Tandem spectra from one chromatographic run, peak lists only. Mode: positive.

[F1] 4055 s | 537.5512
- 281.2299 <10>
- 282.2787 <14>
- 296.3171 <13>
- 445.5034 <6>
- 462.5105 <21>
- 463.5189 <20>
- 481.5762 <9>
- 482.5411 <80>
- 483.5409 <89>
- 519.6229 <10>
- 520.6312 <100>

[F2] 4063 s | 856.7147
- 183.9933 <100>
- 715.7995 <5>
- 838.9159 <4>

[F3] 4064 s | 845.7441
- 183.9620 <100>
- 184.9996 <5>
- 660.6946 <6>
- 704.7127 <14>
- 827.1431 <4>
- 827.8212 <17>

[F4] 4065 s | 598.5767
- 97.0996 <16>
- 132.9118 <19>
- 149.0387 <15>
- 157.1221 <86>
- 164.9960 <18>
- 200.0014 <19>
- 285.2979 <18>
- 326.1474 <19>
- 440.0210 <20>
- 463.2202 <42>
- 479.4813 <99>
- 598.5844 <100>

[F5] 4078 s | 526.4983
- 268.3005 <1>
- 269.3037 <1>
- 296.3319 <1>
- 297.3350 <1>
- 507.5709 <1>
- 526.4990 <100>

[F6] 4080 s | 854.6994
- 183.9851 <29>
- 553.4896 <50>
- 579.6134 <100>
- 581.5066 <12>
- 794.8348 <6>
- 795.6987 <15>
- 837.0389 <9>
- 837.8497 <15>

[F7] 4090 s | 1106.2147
- 296.3322 <8>
- 297.3356 <6>
- 552.6100 <63>
- 553.6126 <100>
- 554.6156 <44>
- 555.6174 <5>

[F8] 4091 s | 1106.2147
- 552.9391 <100>
- 553.6276 <99>
- 554.4027 <27>

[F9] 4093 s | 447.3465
- 85.0454 <20>
- 99.0322 <17>
- 141.0033 <78>
- 148.9098 <6>
- 289.0692 <100>
- 307.1385 <32>

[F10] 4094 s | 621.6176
- 113.0383 <15>
- 127.0331 <14>
- 141.1209 <27>
- 151.1336 <7>
- 155.0890 <41>
- 165.1258 <8>
- 169.0910 <36>
- 183.1593 <39>
- 197.2397 <37>
- 211.1281 <44>
- 225.1949 <41>
- 239.2012 <58>
- 253.2357 <29>
- 257.1652 <12>
- 267.2844 <15>
- 281.3047 <15>
- 297.2836 <50>
- 309.3053 <64>
- 323.3973 <10>
- 347.3653 <89>
- 351.3990 <15>
- 365.3948 <100>
- 369.3803 <8>
- 379.4301 <18>
- 407.4781 <24>
- 435.5338 <35>
- 509.3527 <9>
- 561.4069 <9>
- 563.6941 <8>
- 565.3745 <7>
- 579.4413 <11>
- 592.8000 <10>
- 593.7923 <11>
- 602.7335 <20>
- 603.6794 <47>
- 604.7058 <18>

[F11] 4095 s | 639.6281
- 145.0672 <5>
- 159.0081 <5>
- 173.0377 <19>
- 201.0775 <45>
- 202.1259 <8>
- 219.1288 <8>
- 231.1070 <6>
- 242.1746 <17>
- 283.2273 <8>
- 313.3014 <10>
- 333.3666 <4>
- 338.2877 <4>
- 353.2844 <7>
- 355.3054 <6>
- 357.3424 <6>
- 382.8966 <9>
- 398.3069 <6>
- 399.2618 <28>
- 433.4228 <8>
- 476.3869 <5>
- 499.5688 <7>
- 501.3701 <6>
- 535.4059 <6>
- 554.8743 <5>
- 562.4208 <7>
- 575.6989 <9>
- 579.4781 <9>
- 580.3666 <10>
- 581.6227 <10>
- 583.4957 <13>
- 589.7069 <5>
- 597.4472 <5>
- 604.5499 <15>
- 609.9904 <6>
- 621.6051 <100>
- 622.4866 <28>

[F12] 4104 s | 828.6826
- 183.9661 <100>
- 392.3746 <5>
- 687.8046 <7>
- 768.7115 <4>
- 769.7231 <8>
- 810.8870 <8>

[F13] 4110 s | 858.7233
- 184.0215 <77>
- 185.0072 <16>
- 186.0256 <5>
- 717.8057 <100>
- 840.9920 <9>

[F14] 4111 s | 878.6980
- 146.9820 <16>
- 184.0736 <100>
- 673.6494 <23>
- 695.6314 <17>
- 819.6240 <87>
- 878.6985 <31>

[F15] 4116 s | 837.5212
- 340.0156 <14>
- 445.4814 <56>
- 462.5003 <4>
- 463.5139 <100>
- 778.7155 <9>
- 819.8450 <4>
- 820.5099 <12>

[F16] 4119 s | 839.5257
- 339.9725 <11>
- 342.0856 <9>
- 445.4926 <38>
- 446.5159 <23>
- 447.5065 <33>
- 463.5308 <67>
- 464.5394 <42>
- 465.5308 <71>
- 654.6814 <6>
- 656.7148 <5>
- 762.6558 <15>
- 779.0336 <5>
- 779.6725 <59>
- 780.7048 <100>
- 792.6252 <28>
- 821.7673 <14>
- 822.5518 <25>

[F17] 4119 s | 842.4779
- 95.0854 <4>
- 184.0737 <100>
- 203.1800 <5>
- 313.2525 <4>
- 451.4154 <6>
- 495.4418 <24>
- 521.4575 <19>
- 569.4575 <11>
- 597.4885 <14>
- 625.5196 <12>
- 842.4780 <42>

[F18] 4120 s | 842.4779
- 184.0172 <20>
- 287.2219 <7>
- 295.1445 <4>
- 313.2841 <9>
- 392.3657 <14>
- 420.3907 <6>
- 451.4630 <5>
- 495.5244 <46>
- 521.5718 <68>
- 543.6115 <8>
- 569.5455 <23>
- 571.6155 <8>
- 575.5908 <6>
- 597.6213 <31>
- 625.6382 <32>
- 782.8079 <6>
- 807.8285 <4>
- 823.9778 <5>
- 825.0137 <10>
- 825.8303 <100>
- 842.4748 <70>

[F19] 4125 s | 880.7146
- 184.0016 <70>
- 535.5369 <46>
- 635.6637 <7>
- 697.8037 <5>
- 820.7725 <65>
- 821.7410 <100>
- 837.8213 <6>
- 862.9630 <9>
- 863.8043 <17>

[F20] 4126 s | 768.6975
- 95.0855 <6>
- 146.9818 <9>
- 184.0736 <100>
- 341.3064 <6>
- 468.4148 <8>
- 469.4155 <7>
- 493.4266 <5>
- 494.4292 <20>
- 495.4337 <22>
- 496.4454 <18>
- 497.4479 <22>
- 521.4594 <6>
- 522.4604 <18>
- 523.4645 <28>
- 524.4781 <7>
- 525.4800 <7>
- 550.4923 <10>
- 551.4945 <13>
- 563.5426 <7>
- 579.5272 <6>
- 627.5339 <17>
- 709.5159 <26>

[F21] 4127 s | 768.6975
- 184.0494 <26>
- 467.4725 <15>
- 468.4450 <23>
- 469.4496 <17>
- 493.4860 <15>
- 494.5093 <45>
- 495.5054 <68>
- 496.5172 <72>
- 497.5523 <72>
- 509.6110 <7>
- 521.5150 <15>
- 522.5158 <44>
- 523.5252 <79>
- 524.5787 <27>
- 525.6133 <38>
- 537.5295 <6>
- 549.5439 <4>
- 550.5814 <24>
- 551.5534 <40>
- 552.6158 <7>
- 574.6756 <8>
- 577.6496 <4>
- 578.6320 <13>
- 579.5535 <24>
- 585.5815 <4>
- 607.7111 <5>
- 622.7387 <6>
- 627.5733 <100>
- 628.2001 <5>
- 708.9141 <6>
- 709.5960 <98>
- 710.7715 <24>
- 725.6229 <8>
- 750.7973 <16>
- 751.7381 <31>

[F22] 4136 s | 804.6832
- 184.0123 <100>
- 533.5504 <6>
- 535.5933 <4>
- 549.6006 <5>
- 605.6700 <25>
- 663.7632 <5>
- 745.6227 <5>
- 786.9213 <11>
- 787.8043 <8>

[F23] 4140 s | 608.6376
- 552.4257 <12>
- 590.6372 <21>
- 591.7031 <100>

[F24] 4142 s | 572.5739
- 175.0898 <6>
- 237.1277 <10>
- 255.2508 <8>
- 267.3316 <6>
- 319.3452 <12>
- 326.3340 <6>
- 337.3642 <7>
- 339.3811 <16>
- 355.3441 <10>
- 383.4233 <7>
- 398.3746 <7>
- 411.4215 <9>
- 425.4334 <7>
- 433.1136 <13>
- 461.4695 <11>
- 484.7690 <10>
- 487.8257 <8>
- 496.4151 <11>
- 499.3664 <25>
- 512.2945 <6>
- 513.4093 <19>
- 514.3077 <31>
- 515.4538 <19>
- 516.6963 <6>
- 519.6522 <6>
- 524.9651 <8>
- 526.6044 <7>
- 531.2590 <7>
- 536.9201 <14>
- 537.6334 <16>
- 541.3199 <10>
- 554.5463 <100>
- 555.5814 <88>
- 556.7214 <6>
- 563.7062 <23>
- 564.3635 <10>

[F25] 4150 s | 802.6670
- 183.9781 <100>
- 566.7908 <7>
- 661.7391 <13>
- 783.9030 <8>
- 784.8217 <16>
- 785.8556 <9>

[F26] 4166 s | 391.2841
- 113.0220 <29>
- 148.9751 <100>
- 166.9790 <19>
- 261.1716 <10>
- 279.1536 <99>
- 373.3245 <11>

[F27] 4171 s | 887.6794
- 184.0741 <87>
- 185.0748 <14>
- 201.2537 <13>
- 211.8182 <12>
- 283.0211 <27>
- 304.2281 <14>
- 392.0186 <13>
- 505.3561 <12>
- 537.4863 <24>
- 559.4944 <15>
- 591.9277 <12>
- 605.5117 <100>
- 631.5202 <78>
- 633.5444 <85>
- 645.4931 <16>
- 659.5599 <45>
- 685.2392 <13>
- 851.0210 <12>

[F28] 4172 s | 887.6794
- 559.5219 <30>
- 605.5468 <83>
- 606.5161 <21>
- 631.6562 <100>
- 632.7552 <32>
- 633.7421 <70>
- 634.7651 <22>
- 645.7014 <17>
- 659.6049 <43>
- 660.6817 <18>
- 746.9516 <42>
- 802.8983 <24>
- 827.8162 <52>
- 869.1385 <25>
- 870.0438 <67>
- 870.9749 <32>

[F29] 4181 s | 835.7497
- 474.4634 <10>
- 523.5676 <22>
- 535.6968 <10>
- 536.5790 <21>
- 537.5976 <9>
- 538.7042 <20>
- 549.6219 <9>
- 551.6866 <16>
- 552.5875 <8>
- 553.5241 <9>
- 561.5783 <18>
- 562.7757 <19>
- 563.7274 <32>
- 564.7066 <32>
- 569.6324 <14>
- 576.6848 <11>
- 577.6233 <10>
- 578.7305 <8>
- 579.7332 <8>
- 580.6189 <11>
- 591.7094 <9>
- 652.7207 <11>
- 689.7781 <8>
- 694.7858 <10>
- 711.8425 <27>
- 723.8466 <11>
- 748.6694 <15>
- 775.8732 <15>
- 776.7226 <100>
- 777.8136 <9>
- 779.8071 <82>
- 800.0544 <14>
- 817.3126 <22>
- 817.9407 <62>
- 818.7662 <45>
- 826.8210 <12>

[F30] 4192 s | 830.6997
- 184.0281 <100>
- 573.6139 <12>
- 574.6089 <8>
- 601.6161 <10>
- 602.6252 <10>
- 689.7697 <6>
- 811.8524 <4>
- 812.8699 <8>

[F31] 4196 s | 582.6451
- 563.8075 <100>
- 564.8456 <8>

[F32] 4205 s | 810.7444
- 496.5580 <7>
- 497.5887 <5>
- 509.5682 <18>
- 510.5826 <43>
- 511.5974 <32>
- 522.6077 <10>
- 523.6030 <34>
- 524.5966 <62>
- 525.5845 <47>
- 535.6149 <31>
- 536.5950 <100>
- 537.5859 <93>
- 538.5996 <47>
- 539.6027 <37>
- 549.5956 <17>
- 550.6118 <50>
- 551.6060 <51>
- 552.5853 <17>
- 553.6074 <15>
- 563.6078 <26>
- 564.6198 <85>
- 565.6003 <81>
- 578.6440 <9>
- 579.6436 <9>
- 592.7231 <6>
- 593.6432 <9>
- 751.7106 <8>
- 792.8843 <10>
- 793.8655 <28>

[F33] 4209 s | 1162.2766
- 580.7761 <55>
- 581.7137 <100>
- 582.6553 <47>

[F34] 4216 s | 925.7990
- 575.5847 <12>
- 576.5939 <11>
- 577.5844 <18>
- 578.6176 <41>
- 579.5970 <38>
- 580.5905 <16>
- 603.6234 <7>
- 604.6276 <8>
- 624.6005 <4>
- 625.5960 <21>
- 626.6064 <26>
- 651.6182 <13>
- 652.5984 <14>
- 653.6239 <8>
- 654.6483 <10>
- 890.8968 <6>
- 907.8478 <39>
- 908.8326 <100>

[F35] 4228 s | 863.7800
- 313.2526 <90>
- 344.1332 <20>
- 465.6777 <17>
- 507.5078 <21>
- 508.5023 <22>
- 525.5272 <23>
- 533.4845 <17>
- 534.6286 <49>
- 544.4831 <25>
- 551.6237 <72>
- 552.5146 <71>
- 564.7192 <18>
- 565.5625 <69>
- 566.5716 <23>
- 569.4744 <21>
- 570.5378 <19>
- 579.7864 <34>
- 580.8325 <23>
- 591.6915 <40>
- 593.6095 <18>
- 598.6837 <27>
- 605.4705 <29>
- 607.4962 <32>
- 608.6155 <40>
- 609.6198 <17>
- 612.5555 <18>
- 625.9435 <20>
- 679.6351 <25>
- 762.9061 <22>
- 782.6841 <20>
- 804.6180 <18>
- 805.7114 <46>
- 828.8522 <32>
- 846.4551 <100>
- 847.1539 <48>
- 847.8494 <88>

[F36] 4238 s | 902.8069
- 577.5826 <7>
- 578.6094 <12>
- 579.6065 <8>
- 601.6746 <32>
- 602.6186 <96>
- 603.6040 <100>
- 604.6188 <35>
- 605.6216 <29>
- 629.6392 <5>
- 867.8734 <10>
- 884.9648 <22>
- 885.8759 <86>

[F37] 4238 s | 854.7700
- 97.1005 <14>
- 109.1002 <19>
- 121.1011 <7>
- 123.1177 <7>
- 134.1566 <7>
- 152.0115 <8>
- 168.9715 <7>
- 184.0735 <100>
- 185.0766 <11>
- 185.8092 <6>
- 361.7594 <7>
- 456.6930 <6>
- 549.4966 <9>
- 550.4894 <15>
- 551.4885 <12>
- 552.5059 <10>
- 576.5099 <20>
- 577.5037 <25>
- 578.5165 <11>
- 598.4827 <11>
- 599.4960 <13>
- 632.6203 <7>
- 646.5770 <9>
- 723.3779 <7>

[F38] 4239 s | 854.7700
- 184.0928 <4>
- 509.6740 <47>
- 510.5838 <77>
- 549.6220 <4>
- 550.6622 <8>
- 551.7374 <7>
- 569.5923 <4>
- 570.5787 <7>
- 571.5773 <31>
- 572.5750 <54>
- 573.5895 <33>
- 574.6025 <17>
- 575.6694 <11>
- 576.6049 <11>
- 577.6354 <6>
- 578.7079 <6>
- 597.6182 <41>
- 598.6065 <100>
- 599.5699 <59>
- 600.6016 <52>
- 601.6292 <18>
- 609.7007 <5>
- 610.6796 <10>
- 626.6102 <15>
- 627.7135 <7>
- 838.1910 <9>
- 838.8964 <48>

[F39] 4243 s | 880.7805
- 183.9974 <6>
- 536.6519 <5>
- 551.7599 <5>
- 573.5665 <5>
- 574.6248 <5>
- 575.7429 <5>
- 576.6381 <7>
- 577.7275 <7>
- 578.6652 <5>
- 579.7548 <5>
- 596.6761 <7>
- 597.6365 <49>
- 598.6155 <100>
- 599.5950 <61>
- 600.6106 <56>
- 601.6083 <23>
- 602.7415 <5>
- 623.6117 <28>
- 624.6299 <79>
- 625.6129 <52>
- 626.6487 <29>
- 627.6380 <10>
- 864.0097 <6>
- 864.8934 <6>

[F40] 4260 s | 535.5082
- 99.0553 <10>
- 121.0038 <15>
- 123.0464 <27>
- 127.0920 <15>
- 135.0258 <23>
- 137.1259 <24>
- 141.1399 <15>
- 149.1585 <21>
- 151.1559 <13>
- 155.1356 <19>
- 163.1355 <19>
- 165.1365 <13>
- 177.1251 <14>
- 191.2203 <15>
- 193.2166 <11>
- 205.2089 <17>
- 211.2546 <12>
- 219.1947 <27>
- 225.2679 <26>
- 237.2177 <28>
- 251.2541 <11>
- 261.2503 <13>
- 263.3163 <22>
- 279.2776 <11>
- 281.2487 <71>
- 289.3242 <45>
- 295.2903 <31>
- 299.3533 <12>
- 307.3324 <99>
- 313.2480 <14>
- 461.4428 <34>
- 477.4981 <8>
- 481.5845 <100>
- 517.5636 <71>
- 518.5010 <12>
- 519.2824 <10>

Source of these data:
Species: Homo sapiens
Instrument: LTQ Orbitrap Velos
Preparation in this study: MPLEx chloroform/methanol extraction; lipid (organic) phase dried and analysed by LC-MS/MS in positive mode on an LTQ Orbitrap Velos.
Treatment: mock infection
Method: lipidomics, positive mode
Time: 7 hours
Material: Calu-3 2B4 cells
Project: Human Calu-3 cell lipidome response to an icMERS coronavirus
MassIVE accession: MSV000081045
